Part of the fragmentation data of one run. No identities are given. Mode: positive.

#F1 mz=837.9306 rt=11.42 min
BEGIN PEAKS
197.083(1)
226.959(1)
774.226(1)
774.551(1)
788.891(1)
789.233(2)
789.570(1)
789.893(1)
834.614(1)
837.930(100)
END PEAKS

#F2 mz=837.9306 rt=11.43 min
BEGIN PEAKS
123.046(1)
195.104(1)
226.960(1)
255.128(1)
759.547(1)
788.889(1)
789.232(1)
789.566(1)
817.565(1)
837.929(100)
END PEAKS

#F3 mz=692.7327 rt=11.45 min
BEGIN PEAKS
123.045(3)
329.166(3)
656.207(3)
656.456(4)
677.971(4)
678.222(5)
689.232(8)
689.478(8)
689.732(5)
692.732(100)
END PEAKS

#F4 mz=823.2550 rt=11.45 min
BEGIN PEAKS
211.100(1)
744.862(1)
759.877(1)
774.221(2)
774.552(3)
774.890(2)
775.225(1)
803.571(1)
806.562(1)
823.253(100)
END PEAKS

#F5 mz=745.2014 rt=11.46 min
BEGIN PEAKS
725.512(2)
725.752(1)
725.859(1)
726.004(1)
726.257(1)
745.201(100)
END PEAKS

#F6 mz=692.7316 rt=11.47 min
BEGIN PEAKS
123.045(3)
181.090(3)
197.083(3)
255.127(3)
329.170(3)
385.192(3)
656.205(3)
689.223(3)
689.482(3)
692.733(100)
END PEAKS

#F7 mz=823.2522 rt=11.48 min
BEGIN PEAKS
745.200(1)
745.537(1)
759.874(1)
774.216(1)
774.555(2)
774.885(1)
775.224(1)
806.555(1)
806.807(1)
823.253(100)
END PEAKS

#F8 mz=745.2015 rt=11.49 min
BEGIN PEAKS
725.511(1)
725.753(1)
726.001(1)
726.260(1)
745.202(100)
END PEAKS

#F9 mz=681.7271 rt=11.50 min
BEGIN PEAKS
123.044(4)
137.061(3)
667.219(3)
670.470(3)
678.220(7)
678.474(7)
678.725(4)
678.971(3)
679.487(5)
681.727(100)
END PEAKS

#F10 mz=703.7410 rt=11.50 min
BEGIN PEAKS
123.047(3)
137.061(3)
181.089(3)
197.083(3)
226.958(5)
255.127(3)
329.169(5)
692.486(5)
692.733(4)
703.740(100)
END PEAKS

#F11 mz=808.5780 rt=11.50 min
BEGIN PEAKS
744.870(1)
745.205(1)
759.542(4)
759.878(5)
760.212(4)
760.548(2)
806.303(1)
806.557(2)
806.809(1)
808.577(100)
END PEAKS

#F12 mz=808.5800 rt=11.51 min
BEGIN PEAKS
744.870(1)
745.202(2)
759.544(2)
759.876(5)
760.214(3)
760.547(1)
773.541(1)
806.309(2)
806.561(2)
808.580(100)
END PEAKS

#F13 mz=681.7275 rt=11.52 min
BEGIN PEAKS
123.045(4)
193.089(2)
197.085(2)
237.120(2)
255.130(3)
329.170(2)
678.224(2)
678.476(3)
679.485(4)
681.728(100)
END PEAKS

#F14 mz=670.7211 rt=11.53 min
BEGIN PEAKS
123.046(7)
181.089(4)
237.117(5)
253.115(4)
255.127(4)
329.170(6)
667.214(7)
667.466(10)
667.719(6)
670.720(100)
END PEAKS

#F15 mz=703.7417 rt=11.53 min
BEGIN PEAKS
123.046(5)
197.085(4)
226.958(7)
255.129(4)
670.468(4)
670.716(4)
670.972(3)
692.486(7)
692.735(4)
703.740(100)
END PEAKS

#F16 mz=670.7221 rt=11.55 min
BEGIN PEAKS
123.047(5)
137.062(3)
181.090(5)
195.108(3)
197.085(5)
253.116(3)
311.155(3)
329.169(5)
667.469(6)
670.723(100)
END PEAKS

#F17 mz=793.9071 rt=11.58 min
BEGIN PEAKS
744.873(7)
745.207(9)
745.541(8)
745.877(3)
746.210(1)
751.273(1)
773.291(1)
773.541(1)
773.793(1)
793.907(100)
END PEAKS

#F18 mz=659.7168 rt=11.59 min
BEGIN PEAKS
123.047(9)
137.063(4)
181.091(4)
197.086(4)
329.168(3)
656.217(4)
656.461(4)
656.632(7)
657.616(5)
659.717(100)
END PEAKS

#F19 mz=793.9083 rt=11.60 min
BEGIN PEAKS
744.875(4)
745.206(7)
745.542(6)
745.876(3)
746.209(1)
762.534(1)
773.294(1)
773.547(1)
773.798(1)
793.908(100)
END PEAKS

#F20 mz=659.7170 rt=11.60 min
BEGIN PEAKS
123.046(4)
197.085(2)
223.104(2)
255.129(4)
329.170(4)
656.469(3)
656.634(14)
656.705(3)
657.628(5)
659.717(100)
END PEAKS

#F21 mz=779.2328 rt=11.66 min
BEGIN PEAKS
237.121(1)
403.209(1)
759.548(1)
759.884(1)
762.035(1)
762.287(1)
762.536(2)
762.783(1)
776.802(1)
779.232(100)
END PEAKS

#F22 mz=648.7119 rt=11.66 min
BEGIN PEAKS
123.047(8)
137.061(3)
181.090(5)
193.091(3)
195.107(4)
197.087(5)
209.088(3)
255.130(4)
329.172(7)
648.711(100)
END PEAKS

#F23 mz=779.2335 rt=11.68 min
BEGIN PEAKS
123.047(1)
740.266(1)
760.221(1)
762.035(1)
762.282(1)
762.537(1)
763.033(1)
777.041(1)
777.555(1)
779.232(100)
END PEAKS

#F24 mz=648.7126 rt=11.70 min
BEGIN PEAKS
123.047(6)
137.062(3)
181.090(3)
193.091(2)
197.085(3)
209.086(2)
237.118(3)
329.170(4)
341.171(2)
648.711(100)
END PEAKS

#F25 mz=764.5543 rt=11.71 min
BEGIN PEAKS
729.263(1)
729.512(1)
744.875(3)
745.208(3)
745.542(2)
762.033(2)
762.285(3)
762.535(2)
762.788(2)
764.556(100)
END PEAKS

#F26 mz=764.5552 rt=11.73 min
BEGIN PEAKS
729.266(1)
729.512(1)
744.874(1)
745.206(1)
745.539(1)
762.033(1)
762.283(2)
762.532(1)
762.786(1)
764.554(100)
END PEAKS

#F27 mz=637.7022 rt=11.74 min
BEGIN PEAKS
123.046(6)
137.062(7)
158.970(5)
181.090(4)
197.086(4)
209.085(4)
226.960(8)
295.164(3)
329.170(8)
637.702(100)
END PEAKS

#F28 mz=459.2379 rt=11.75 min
BEGIN PEAKS
121.068(24)
123.046(100)
137.063(37)
181.088(29)
183.069(43)
193.091(26)
195.106(24)
197.087(24)
237.120(41)
255.131(50)
END PEAKS

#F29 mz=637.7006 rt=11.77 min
BEGIN PEAKS
123.046(6)
137.062(3)
158.971(3)
197.087(4)
209.086(4)
223.101(3)
226.960(5)
251.137(3)
329.167(5)
637.700(100)
END PEAKS

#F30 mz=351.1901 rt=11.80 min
BEGIN PEAKS
123.045(9)
165.092(5)
193.090(9)
209.085(7)
221.122(6)
235.101(7)
291.167(7)
293.145(10)
349.195(100)
351.189(10)
END PEAKS

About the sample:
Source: Mus musculus
MS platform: maXis
Preparation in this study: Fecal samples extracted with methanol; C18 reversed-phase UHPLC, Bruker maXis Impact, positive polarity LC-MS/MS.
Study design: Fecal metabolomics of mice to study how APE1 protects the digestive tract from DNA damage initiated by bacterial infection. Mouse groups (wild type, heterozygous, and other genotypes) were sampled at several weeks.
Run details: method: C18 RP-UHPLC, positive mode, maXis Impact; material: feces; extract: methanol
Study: SEED Mouse Fecal
Repository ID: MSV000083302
